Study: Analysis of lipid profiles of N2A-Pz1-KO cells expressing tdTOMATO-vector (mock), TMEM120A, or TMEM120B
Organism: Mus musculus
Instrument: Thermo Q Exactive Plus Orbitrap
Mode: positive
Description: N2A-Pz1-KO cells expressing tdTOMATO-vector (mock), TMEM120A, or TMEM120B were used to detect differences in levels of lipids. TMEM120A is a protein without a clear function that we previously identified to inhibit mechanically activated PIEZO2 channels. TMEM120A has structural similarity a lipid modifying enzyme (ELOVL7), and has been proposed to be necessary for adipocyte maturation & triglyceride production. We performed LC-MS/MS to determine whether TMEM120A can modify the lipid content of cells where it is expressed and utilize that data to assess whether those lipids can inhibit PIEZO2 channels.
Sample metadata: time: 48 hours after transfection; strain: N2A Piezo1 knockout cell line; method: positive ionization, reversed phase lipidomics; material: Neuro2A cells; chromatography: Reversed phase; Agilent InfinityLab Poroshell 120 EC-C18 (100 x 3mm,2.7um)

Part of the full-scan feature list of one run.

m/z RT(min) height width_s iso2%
733.549 8.72 2.4e5 16 -
592.321 8.72 2.3e5 21 -
634.452 8.74 1.1e6 13 -
442.352 8.74 7.9e5 17 -
363.289 8.74 4.5e5 13 -
295.227 8.74 3.8e5 21 -
459.250 8.74 3.5e5 14 -
402.357 8.75 1.7e6 13 -
372.347 8.75 7.6e5 13 -
356.279 8.75 3.0e5 18 -
253.216 8.77 3.7e5 27 -
249.184 8.77 2.6e5 8 -
655.315 8.78 1.5e6 13 9
548.298 8.78 8.5e5 17 -
468.389 8.78 7.3e5 14 -
518.324 8.78 6.1e5 21 -
776.572 8.78 3.7e5 18 -
608.264 8.78 2.2e5 16 -
598.307 8.78 2.1e5 32 -
414.357 8.78 1.9e5 12 -
522.259 8.79 6.7e5 9 -
311.258 8.79 5.6e5 19 -
732.546 8.79 5.5e5 17 -
672.342 8.79 4.6e5 12 -
360.362 8.79 4.6e5 13 -
340.292 8.79 4.2e5 23 -
497.332 8.79 3.5e5 18 -
342.336 8.79 1.9e5 10 -
485.287 8.81 8.1e5 12 -
275.221 8.81 2.0e5 18 -
258.242 8.82 6.4e5 13 -
467.276 8.82 3.9e5 10 -
373.350 8.82 1.8e5 13 -
339.289 8.84 1.9e6 22 -
590.426 8.84 1.6e6 12 8
645.497 8.84 3.6e5 16 -
494.343 8.84 3.6e5 12 -
494.341 8.84 3.5e5 16 -
577.383 8.84 3.2e5 13 -
498.258 8.84 2.2e5 18 -
312.253 8.85 1.4e6 13 -
623.318 8.85 1.2e6 19 -
605.308 8.85 9.8e5 13 -
616.345 8.85 7.8e5 11 -
640.345 8.85 4.3e5 18 -
201.163 8.85 2.9e5 12 -
643.282 8.85 2.7e5 10 -
645.300 8.85 2.6e5 18 -
292.248 8.85 1.9e5 32 -
688.520 8.86 8.3e5 16 -
317.208 8.86 5.3e5 15 -
219.174 8.86 4.9e5 19 -
552.293 8.86 4.5e5 31 -
532.280 8.86 3.1e5 16 -
278.269 8.86 2.1e5 19 -
424.363 8.88 7.5e5 13 -
253.216 8.88 4.6e5 6 -
340.284 8.88 2.3e5 15 -
358.241 8.89 2.7e5 15 -
494.309 8.89 2.5e5 13 -
472.326 8.89 1.8e5 20 -
570.376 8.91 3.7e5 11 -
329.211 8.91 3.6e5 14 -
903.546 8.91 2.4e5 8 -
488.325 8.91 2.4e5 11 -
252.159 8.91 2.1e5 13 -
444.299 8.91 1.9e5 9 -
644.493 8.92 9.8e5 17 -
455.332 8.92 3.3e5 11 -
476.311 8.92 2.5e5 6 -
386.151 8.92 2.0e5 12 -
434.266 8.92 2.0e5 8 -
369.125 8.93 1.5e6 12 -
456.229 8.93 9.3e5 11 -
470.245 8.93 7.7e5 12 -
448.290 8.93 4.4e5 12 -
329.159 8.93 3.8e5 13 -
428.300 8.93 2.4e5 20 -
556.287 8.95 3.3e5 11 -
496.241 8.95 2.9e5 13 -
476.321 8.95 2.7e5 13 -
452.260 8.95 1.9e5 11 -
504.352 8.96 1.3e6 13 -
454.329 8.96 1.1e6 12 -
425.214 8.96 8.4e5 13 -
273.206 8.96 5.7e5 13 -
429.280 8.96 2.5e5 13 -
504.306 8.98 1.0e6 11 -
518.347 8.98 2.7e5 10 -
389.229 8.98 2.2e5 14 -
313.273 8.99 1.1e6 21 -
411.250 8.99 8.8e5 15 -
559.324 8.99 3.3e5 12 -
507.328 8.99 2.5e5 12 -
528.329 8.99 2.0e5 17 -
600.467 9.00 1.3e6 16 -
491.340 9.00 5.3e5 13 -
380.336 9.00 5.0e5 13 -
295.224 9.00 2.2e5 32 -
428.277 9.02 1.1e6 17 -
